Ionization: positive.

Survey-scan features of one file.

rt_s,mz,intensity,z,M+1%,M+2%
311,627.530,3.2e3,-,-,-
311,979.522,3.0e3,-,-,-
311,327.178,9.5e3,1,18,-
311,419.239,4.6e3,-,-,-
311,786.597,3.1e3,-,-,-
311,388.307,2.5e3,-,-,-
312,257.975,4.3e3,-,-,-
312,256.299,5.3e3,-,-,-
312,288.287,5.5e3,-,-,-
312,229.139,2.4e3,-,-,-
312,288.291,5.3e3,-,-,-
312,168.024,2.9e3,-,-,-
313,228.267,4.1e3,-,-,-
314,245.917,2.4e3,-,-,-
314,344.280,7.8e3,1,18,-
314,249.915,2.5e3,-,-,-
314,304.285,2.7e3,-,-,-
315,169.048,4.2e3,-,-,-
315,627.538,3.1e3,-,-,-
315,255.945,1.6e4,-,-,-
316,238.216,4.4e3,-,-,-
316,261.110,2.6e3,-,-,-
317,282.907,4.8e3,-,-,-
317,839.459,3.9e3,-,-,-
317,219.896,4.0e3,-,-,-
317,839.662,3.4e3,-,-,-
317,839.257,3.0e3,-,-,-
318,839.861,2.7e3,-,-,-
318,225.911,2.5e3,-,-,-
318,218.151,4.7e3,-,-,-
318,847.048,2.4e3,-,-,-
318,272.933,9.4e3,-,-,-
318,282.903,4.1e3,-,-,-
319,174.127,1.4e4,1,12,-
320,320.256,3.1e3,-,-,-
320,298.275,7.2e3,1,22,-
320,209.190,3.9e3,-,-,-
320,229.142,2.6e3,-,-,-
321,324.235,1.1e4,1,22,-
321,168.027,3.6e3,-,-,-
